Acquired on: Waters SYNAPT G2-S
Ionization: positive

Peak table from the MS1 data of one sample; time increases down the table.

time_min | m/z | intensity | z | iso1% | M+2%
4.49 | 103.955 | 1.4e2 | - | - | -
4.49 | 201.863 | 1.4e2 | - | - | -
4.49 | 97.961 | 1.2e2 | - | - | -
4.49 | 182.961 | 3.4e2 | - | - | -
4.49 | 179.917 | 1.8e2 | - | - | -
4.50 | 201.886 | 2.7e2 | - | - | -
4.50 | 101.964 | 1.3e2 | - | - | -
4.50 | 250.900 | 1.1e2 | - | - | -
4.50 | 192.950 | 2.8e2 | - | - | -
4.50 | 154.982 | 1.9e2 | - | - | -
4.50 | 199.179 | 1.6e2 | - | - | -
4.50 | 131.950 | 1.5e2 | - | - | -
4.50 | 295.834 | 6.5e1 | - | - | -
4.51 | 279.864 | 2.1e2 | - | - | -
4.51 | 218.929 | 2.1e2 | - | - | -
4.51 | 197.129 | 1.2e2 | - | - | -
4.51 | 233.099 | 1.0e2 | - | - | -
4.51 | 202.890 | 7.0e1 | - | - | -
4.52 | 109.969 | 1.6e2 | - | - | -
4.52 | 277.882 | 1.3e2 | - | - | -
4.52 | 177.128 | 1.1e2 | - | - | -
4.52 | 193.929 | 4.1e2 | - | - | -
4.52 | 125.108 | 1.5e2 | - | - | -
4.52 | 218.867 | 2.1e2 | - | - | -
4.52 | 96.972 | 1.4e2 | - | - | -
4.52 | 223.905 | 1.4e2 | - | - | -
4.52 | 141.935 | 1.1e2 | - | - | -
4.52 | 190.933 | 3.5e2 | - | - | -
4.53 | 217.858 | 1.6e2 | - | - | -
4.53 | 191.142 | 1.4e2 | - | - | -
4.54 | 138.972 | 1.9e2 | - | - | -
4.54 | 269.910 | 1.3e2 | - | - | -
4.55 | 127.980 | 2.7e2 | - | - | -
4.55 | 175.918 | 1.3e2 | - | - | -
4.55 | 136.061 | 2.3e2 | - | - | -
4.55 | 142.962 | 1.7e2 | - | - | -
4.56 | 151.922 | 3.2e2 | - | - | -
4.56 | 195.120 | 1.5e2 | - | - | -
4.56 | 261.905 | 1.1e2 | - | - | -
4.56 | 141.002 | 1.0e2 | - | - | -
4.56 | 114.966 | 1.9e2 | - | - | -
4.56 | 171.150 | 2.6e2 | - | - | -
4.56 | 258.885 | 2.5e2 | - | - | -
4.56 | 218.926 | 2.3e2 | - | - | -
4.56 | 167.917 | 1.1e2 | - | - | -
4.56 | 158.961 | 9.8e1 | - | - | -
4.57 | 136.930 | 3.6e2 | - | - | -
4.57 | 118.086 | 2.0e2 | - | - | -
4.57 | 136.922 | 1.9e2 | - | - | -
4.57 | 134.942 | 1.7e2 | - | - | -
4.57 | 145.034 | 9.9e1 | - | - | -
4.57 | 268.908 | 3.6e2 | - | - | -
4.57 | 95.973 | 2.4e2 | - | - | -
4.57 | 143.959 | 2.2e2 | - | - | -
4.57 | 124.956 | 1.9e2 | - | - | -
4.57 | 295.834 | 1.3e2 | - | - | -
4.58 | 122.060 | 8.6e1 | - | - | -
4.58 | 110.007 | 8.2e1 | - | - | -
4.58 | 149.023 | 2.6e2 | - | - | -
4.58 | 268.911 | 2.3e2 | - | - | -
4.58 | 301.077 | 2.0e2 | - | - | -
4.59 | 125.986 | 2.4e2 | - | - | -
4.59 | 152.057 | 1.8e2 | - | - | -
4.59 | 124.086 | 1.1e2 | - | - | -
4.60 | 172.976 | 2.9e2 | - | - | -
4.60 | 207.984 | 1.2e2 | - | - | -
4.60 | 142.964 | 4.0e2 | - | - | -
4.60 | 194.936 | 2.2e2 | - | - | -
4.60 | 217.858 | 1.7e2 | - | - | -
4.60 | 114.963 | 1.6e2 | - | - | -
4.60 | 357.836 | 1.2e2 | - | - | -
4.60 | 176.983 | 1.1e2 | - | - | -
4.60 | 86.952 | 1.0e2 | - | - | -
4.60 | 197.889 | 8.9e1 | - | - | -
4.64 | 262.856 | 3.1e2 | - | - | -
4.64 | 301.071 | 1.9e2 | - | - | -
4.65 | 190.932 | 3.4e2 | - | - | -
4.65 | 138.962 | 1.4e2 | - | - | -
4.65 | 247.891 | 1.4e2 | - | - | -
4.65 | 153.911 | 1.1e2 | - | - | -
4.66 | 138.988 | 2.5e2 | - | - | -
4.66 | 92.967 | 1.4e2 | - | - | -
4.66 | 145.954 | 1.3e2 | - | - | -
4.66 | 109.968 | 1.2e2 | - | - | -
4.66 | 218.108 | 3.1e2 | - | - | -
4.66 | 280.868 | 1.0e2 | - | - | -
4.66 | 303.881 | 9.1e1 | - | - | -
4.67 | 144.080 | 2.0e2 | - | - | -
4.68 | 192.947 | 3.7e2 | - | - | -
4.68 | 140.965 | 1.5e2 | - | - | -
4.68 | 347.813 | 8.5e1 | - | - | -
4.69 | 100.932 | 1.7e2 | - | - | -
4.69 | 141.003 | 1.5e2 | - | - | -
4.69 | 209.980 | 1.2e2 | - | - | -
4.69 | 179.917 | 1.2e2 | - | - | -
4.69 | 115.964 | 1.0e2 | - | - | -
4.69 | 331.839 | 1.0e2 | - | - | -
4.70 | 170.975 | 1.7e2 | - | - | -
4.70 | 208.943 | 1.5e2 | - | - | -
4.70 | 150.914 | 1.3e2 | - | - | -
4.70 | 189.939 | 1.0e2 | - | - | -
4.70 | 157.082 | 3.7e2 | - | - | -
4.70 | 214.917 | 3.5e2 | - | - | -
4.70 | 116.975 | 2.5e2 | - | - | -
4.70 | 98.970 | 2.3e2 | - | - | -
4.70 | 261.906 | 1.8e2 | - | - | -
4.70 | 261.130 | 1.2e2 | - | - | -
4.70 | 97.961 | 1.1e2 | - | - | -
4.70 | 161.009 | 1.6e2 | - | - | -
4.70 | 124.955 | 1.3e2 | - | - | -
4.70 | 167.916 | 1.2e2 | - | - | -
4.70 | 110.008 | 1.2e2 | - | - | -
4.70 | 170.096 | 1.2e2 | - | - | -
4.70 | 135.992 | 8.8e1 | - | - | -
4.72 | 173.049 | 1.0e2 | - | - | -
4.72 | 363.785 | 1.0e2 | - | - | -
4.72 | 191.940 | 4.7e2 | - | - | -
4.72 | 209.926 | 3.7e2 | - | - | -
4.72 | 241.883 | 2.9e2 | - | - | -
4.72 | 220.933 | 1.4e2 | - | - | -
4.72 | 275.890 | 8.9e1 | - | - | -
4.73 | 141.982 | 3.4e2 | - | - | -
4.73 | 262.855 | 1.6e2 | - | - | -
4.73 | 200.144 | 1.5e2 | - | - | -
4.73 | 281.098 | 1.4e2 | - | - | -
4.73 | 158.961 | 1.2e2 | - | - | -
4.73 | 166.958 | 2.9e2 | - | - | -
4.73 | 218.107 | 2.2e2 | - | - | -
4.73 | 233.074 | 1.6e2 | - | - | -
4.73 | 154.981 | 1.5e2 | - | - | -
4.73 | 152.056 | 1.4e2 | - | - | -
4.73 | 111.091 | 1.2e2 | - | - | -
4.74 | 114.970 | 3.0e2 | - | - | -
4.74 | 114.965 | 3.0e2 | - | - | -
4.74 | 179.915 | 1.9e2 | - | - | -
4.74 | 172.976 | 1.5e2 | - | - | -
4.74 | 279.863 | 1.3e2 | - | - | -
4.74 | 347.817 | 1.2e2 | - | - | -
4.74 | 136.921 | 7.8e1 | - | - | -
4.74 | 297.874 | 6.3e1 | - | - | -
4.75 | 99.969 | 3.2e2 | - | - | -
4.75 | 122.059 | 2.1e2 | - | - | -
4.75 | 141.935 | 2.0e2 | - | - | -
4.75 | 197.129 | 1.8e2 | - | - | -
4.75 | 155.974 | 1.3e2 | - | - | -
4.75 | 138.991 | 1.2e2 | - | - | -
4.75 | 88.982 | 1.1e2 | - | - | -
4.76 | 161.011 | 3.0e2 | - | - | -
4.76 | 140.997 | 1.7e2 | - | - | -
4.76 | 103.955 | 1.6e2 | - | - | -
4.76 | 134.941 | 1.5e2 | - | - | -
4.76 | 109.969 | 1.5e2 | - | - | -
4.76 | 183.112 | 2.5e2 | - | - | -
4.76 | 184.883 | 2.4e2 | - | - | -
4.76 | 301.072 | 2.0e2 | - | - | -
4.76 | 117.934 | 1.5e2 | - | - | -
4.76 | 112.967 | 8.1e1 | - | - | -
4.77 | 218.867 | 2.7e2 | - | - | -
4.77 | 131.951 | 2.3e2 | - | - | -
4.77 | 98.984 | 1.6e2 | - | - | -
4.77 | 156.889 | 1.4e2 | - | - | -
4.77 | 428.033 | 1.4e2 | - | - | -
4.78 | 219.897 | 2.0e2 | - | - | -
4.78 | 392.812 | 1.2e2 | - | - | -
4.78 | 413.263 | 2.0e2 | - | - | -
4.78 | 179.063 | 1.1e2 | - | - | -
4.78 | 158.087 | 1.0e2 | - | - | -
4.79 | 89.940 | 2.0e2 | - | - | -
4.80 | 137.964 | 4.2e2 | - | - | -
4.80 | 261.906 | 1.3e2 | - | - | -
4.80 | 156.962 | 1.1e2 | - | - | -
4.80 | 279.859 | 7.9e1 | - | - | -
4.80 | 113.940 | 5.3e1 | - | - | -
4.80 | 116.975 | 2.6e2 | - | - | -
4.80 | 429.238 | 1.4e2 | - | - | -
4.80 | 250.898 | 1.3e2 | - | - | -
4.80 | 167.916 | 1.2e2 | - | - | -
4.80 | 168.956 | 6.9e1 | - | - | -
4.81 | 111.968 | 3.9e2 | - | - | -
4.81 | 258.882 | 2.3e2 | - | - | -
4.81 | 247.891 | 1.6e2 | - | - | -
4.81 | 170.977 | 2.7e2 | - | - | -
4.81 | 130.967 | 2.7e2 | - | - | -
4.81 | 207.984 | 1.1e2 | - | - | -
4.84 | 217.859 | 1.5e2 | - | - | -
4.85 | 214.915 | 2.9e2 | - | - | -
4.85 | 114.971 | 2.9e2 | - | - | -
4.85 | 201.886 | 2.7e2 | - | - | -
4.85 | 222.957 | 1.2e2 | - | - | -
4.86 | 136.930 | 4.2e2 | - | - | -
4.86 | 172.976 | 3.0e2 | - | - | -
4.86 | 307.857 | 2.6e2 | - | - | -
4.86 | 126.986 | 1.6e2 | - | - | -
4.86 | 173.079 | 4.3e2 | - | - | -
4.86 | 268.909 | 3.1e2 | - | - | -
4.86 | 183.113 | 2.8e2 | - | - | -
4.86 | 413.267 | 2.4e2 | - | - | -
4.86 | 127.956 | 1.6e2 | - | - | -
4.86 | 133.086 | 6.9e1 | - | - | -
4.87 | 112.956 | 3.5e2 | - | - | -
4.87 | 138.971 | 2.4e2 | - | - | -
4.87 | 101.964 | 1.2e2 | - | - | -
4.88 | 94.965 | 4.3e2 | - | - | -
4.88 | 156.041 | 2.6e2 | - | - | -
4.88 | 197.129 | 1.2e2 | - | - | -
4.89 | 301.074 | 3.2e2 | - | - | -
4.89 | 173.049 | 2.1e2 | - | - | -
4.89 | 218.105 | 3.4e2 | - | - | -
4.89 | 130.064 | 1.6e2 | - | - | -
4.90 | 184.884 | 2.3e2 | - | - | -
4.90 | 182.959 | 2.0e2 | - | - | -
4.90 | 142.960 | 1.6e2 | - | - | -
4.90 | 152.056 | 1.4e2 | - | - | -
4.90 | 130.008 | 1.1e2 | - | - | -
4.91 | 190.933 | 3.9e2 | - | - | -
4.91 | 219.896 | 1.7e2 | - | - | -
4.91 | 428.033 | 1.4e2 | - | - | -
4.91 | 138.988 | 1.3e2 | - | - | -
4.91 | 191.144 | 9.7e1 | - | - | -
4.92 | 262.856 | 2.5e2 | - | - | -
4.92 | 177.127 | 1.4e2 | - | - | -
4.92 | 116.028 | 1.1e2 | - | - | -
4.94 | 195.121 | 2.3e2 | - | - | -
4.94 | 189.936 | 1.9e2 | - | - | -
4.94 | 201.865 | 1.4e2 | - | - | -
4.94 | 309.936 | 1.0e2 | - | - | -
4.94 | 125.988 | 1.8e2 | - | - | -
4.94 | 115.965 | 1.6e2 | - | - | -
4.94 | 140.067 | 1.4e2 | - | - | -
4.94 | 233.078 | 1.2e2 | - | - | -
4.94 | 193.906 | 1.1e2 | - | - | -
4.94 | 181.986 | 7.8e1 | - | - | -
4.95 | 261.129 | 1.6e2 | - | - | -
4.95 | 103.955 | 1.1e2 | - | - | -
4.95 | 86.953 | 9.2e1 | - | - | -
4.96 | 195.909 | 2.5e2 | - | - | -
4.96 | 171.149 | 2.4e2 | - | - | -
4.96 | 131.929 | 2.2e2 | - | - | -
4.96 | 260.936 | 2.1e2 | - | - | -
4.96 | 290.857 | 1.5e2 | - | - | -
4.96 | 126.985 | 1.0e2 | - | - | -
4.97 | 149.022 | 4.1e2 | - | - | -
4.97 | 95.974 | 2.1e2 | - | - | -
4.97 | 217.858 | 1.8e2 | - | - | -
4.97 | 162.054 | 1.2e2 | - | - | -
4.97 | 125.107 | 8.3e1 | - | - | -
4.98 | 218.108 | 2.4e2 | - | - | -
4.98 | 127.978 | 2.3e2 | - | - | -
4.98 | 89.059 | 1.3e2 | - | - | -
4.99 | 144.080 | 3.1e2 | - | - | -
4.99 | 137.963 | 2.9e2 | - | - | -
4.99 | 173.047 | 1.7e2 | - | - | -
4.99 | 98.985 | 1.2e2 | - | - | -
4.99 | 184.990 | 1.4e2 | - | - | -
4.99 | 347.817 | 1.3e2 | - | - | -
5.00 | 93.974 | 1.9e2 | - | - | -
5.00 | 140.965 | 1.4e2 | - | - | -
5.00 | 140.996 | 1.4e2 | - | - | -
5.00 | 154.981 | 1.2e2 | - | - | -
5.00 | 156.076 | 1.1e2 | - | - | -
5.00 | 112.972 | 1.0e2 | - | - | -
5.00 | 153.911 | 8.5e1 | - | - | -
5.00 | 242.888 | 6.2e1 | - | - | -
5.01 | 193.929 | 3.4e2 | - | - | -
5.01 | 223.906 | 1.4e2 | - | - | -
5.02 | 116.976 | 2.9e2 | - | - | -
5.02 | 396.789 | 1.5e2 | - | - | -
5.02 | 130.007 | 1.0e2 | - | - | -
5.02 | 220.058 | 8.0e1 | - | - | -
5.06 | 114.970 | 2.6e2 | - | - | -
5.06 | 158.961 | 2.1e2 | - | - | -
5.07 | 268.907 | 3.1e2 | - | - | -
5.07 | 167.917 | 1.7e2 | - | - | -
5.07 | 138.962 | 1.5e2 | - | - | -
5.07 | 275.885 | 1.2e2 | - | - | -
5.07 | 241.879 | 1.1e2 | - | - | -
5.07 | 199.182 | 8.6e1 | - | - | -
5.07 | 230.891 | 2.8e2 | - | - | -
5.07 | 307.858 | 1.8e2 | - | - | -
5.07 | 246.858 | 1.3e2 | - | - | -
5.07 | 92.966 | 1.1e2 | - | - | -
5.08 | 156.042 | 2.8e2 | - | - | -
5.08 | 161.095 | 1.3e2 | - | - | -
5.08 | 309.935 | 1.1e2 | - | - | -
5.10 | 258.885 | 2.7e2 | - | - | -
5.10 | 170.978 | 1.9e2 | - | - | -
5.10 | 246.863 | 1.8e2 | - | - | -
5.10 | 135.991 | 1.4e2 | - | - | -
5.10 | 261.127 | 3.1e2 | - | - | -
5.10 | 142.964 | 2.4e2 | - | - | -
5.10 | 173.047 | 2.3e2 | - | - | -
5.10 | 194.938 | 2.2e2 | - | - | -
5.10 | 97.961 | 1.8e2 | - | - | -
5.10 | 218.927 | 1.7e2 | - | - | -
5.11 | 279.862 | 2.2e2 | - | - | -
5.11 | 98.970 | 1.9e2 | - | - | -
5.11 | 213.888 | 1.8e2 | - | - | -
5.11 | 428.033 | 1.7e2 | - | - | -
5.11 | 217.858 | 1.6e2 | - | - | -
5.11 | 179.990 | 1.4e2 | - | - | -
5.11 | 105.034 | 1.2e2 | - | - | -
5.11 | 126.988 | 1.1e2 | - | - | -
5.11 | 236.935 | 9.5e1 | - | - | -
5.11 | 197.129 | 7.8e1 | - | - | -
5.12 | 117.935 | 2.2e2 | - | - | -
5.12 | 100.931 | 1.3e2 | - | - | -
5.12 | 242.883 | 1.1e2 | - | - | -
5.12 | 152.056 | 1.1e2 | - | - | -
5.12 | 220.056 | 1.0e2 | - | - | -
5.12 | 192.943 | 3.4e2 | - | - | -
5.12 | 241.884 | 3.3e2 | - | - | -
5.12 | 301.074 | 2.6e2 | - | - | -
5.12 | 187.095 | 2.2e2 | - | - | -
5.12 | 124.956 | 1.8e2 | - | - | -
5.12 | 429.237 | 1.6e2 | - | - | -
5.12 | 195.119 | 1.3e2 | - | - | -
5.12 | 155.975 | 1.0e2 | - | - | -
5.13 | 141.002 | 1.8e2 | - | - | -
5.13 | 222.958 | 1.7e2 | - | - | -
5.13 | 196.001 | 1.5e2 | - | - | -
5.13 | 103.956 | 8.9e1 | - | - | -
5.13 | 124.088 | 1.8e2 | - | - | -
5.13 | 235.025 | 1.4e2 | - | - | -
5.14 | 173.049 | 2.7e2 | - | - | -
5.14 | 138.972 | 1.3e2 | - | - | -
5.14 | 141.935 | 1.2e2 | - | - | -
5.14 | 269.872 | 7.8e1 | - | - | -
5.14 | 153.911 | 7.2e1 | - | - | -
5.15 | 236.939 | 1.2e2 | - | - | -
5.15 | 187.126 | 1.2e2 | - | - | -
5.15 | 348.887 | 9.0e1 | - | - | -
5.15 | 145.036 | 8.4e1 | - | - | -
5.15 | 208.913 | 5.8e1 | - | - | -
5.16 | 114.966 | 2.1e2 | - | - | -
5.16 | 261.907 | 1.2e2 | - | - | -
5.16 | 218.868 | 2.1e2 | - | - | -
5.16 | 114.962 | 1.0e2 | - | - | -
5.17 | 141.983 | 3.6e2 | - | - | -
5.17 | 127.957 | 1.6e2 | - | - | -
5.17 | 144.982 | 1.4e2 | - | - | -
5.17 | 158.002 | 1.4e2 | - | - | -
5.17 | 122.965 | 1.3e2 | - | - | -
5.17 | 163.039 | 1.2e2 | - | - | -
5.17 | 156.889 | 1.2e2 | - | - | -
5.17 | 126.987 | 1.2e2 | - | - | -
5.17 | 70.942 | 9.0e1 | - | - | -
5.18 | 100.932 | 1.5e2 | - | - | -
5.18 | 114.092 | 1.1e2 | - | - | -
5.18 | 168.953 | 7.7e1 | - | - | -
5.19 | 98.971 | 1.5e2 | - | - | -
5.19 | 230.888 | 3.2e2 | - | - | -
5.19 | 218.108 | 1.9e2 | - | - | -
5.19 | 223.905 | 1.3e2 | - | - | -
5.20 | 182.961 | 3.0e2 | - | - | -
5.20 | 218.929 | 2.0e2 | - | - | -
5.20 | 201.889 | 2.0e2 | - | - | -
5.20 | 139.963 | 1.4e2 | - | - | -
5.20 | 250.953 | 1.3e2 | - | - | -
5.20 | 191.142 | 1.2e2 | - | - | -
5.20 | 392.817 | 1.1e2 | - | - | -
5.20 | 197.127 | 1.0e2 | - | - | -
5.21 | 181.933 | 3.3e2 | - | - | -
5.21 | 193.949 | 1.9e2 | - | - | -
5.21 | 279.867 | 1.9e2 | - | - | -
5.21 | 170.095 | 1.8e2 | - | - | -
5.21 | 140.964 | 1.7e2 | - | - | -
5.21 | 309.936 | 1.5e2 | - | - | -
5.21 | 196.002 | 1.1e2 | - | - | -
5.21 | 154.966 | 7.8e1 | - | - | -
5.22 | 133.085 | 1.9e2 | - | - | -
5.22 | 142.960 | 1.8e2 | - | - | -
5.22 | 281.097 | 1.6e2 | - | - | -
5.22 | 218.924 | 1.5e2 | - | - | -
5.22 | 167.917 | 1.3e2 | - | - | -
5.22 | 101.964 | 1.3e2 | - | - | -
5.22 | 112.970 | 1.2e2 | - | - | -
5.22 | 209.981 | 1.2e2 | - | - | -
5.22 | 413.269 | 1.2e2 | - | - | -
5.23 | 262.855 | 1.5e2 | - | - | -
5.24 | 193.929 | 3.2e2 | - | - | -
5.24 | 125.986 | 3.1e2 | - | - | -
5.24 | 171.150 | 2.8e2 | - | - | -
5.24 | 246.862 | 2.2e2 | - | - | -
5.24 | 301.072 | 2.0e2 | - | - | -
5.24 | 229.141 | 1.4e2 | - | - | -
5.27 | 130.966 | 4.0e2 | - | - | -
5.27 | 143.958 | 1.9e2 | - | - | -
5.27 | 109.969 | 1.8e2 | - | - | -
5.27 | 138.964 | 1.6e2 | - | - | -
5.27 | 319.952 | 1.1e2 | - | - | -
5.27 | 125.107 | 1.1e2 | - | - | -
5.27 | 55.934 | 1.0e2 | - | - | -
5.27 | 261.908 | 9.0e1 | - | - | -
5.28 | 241.883 | 2.6e2 | - | - | -
5.28 | 411.020 | 1.9e2 | - | - | -
5.28 | 141.000 | 1.2e2 | - | - | -
5.29 | 247.889 | 1.5e2 | - | - | -
5.29 | 102.953 | 1.1e2 | - | - | -
5.29 | 268.909 | 4.0e2 | - | - | -
5.29 | 114.971 | 3.1e2 | - | - | -
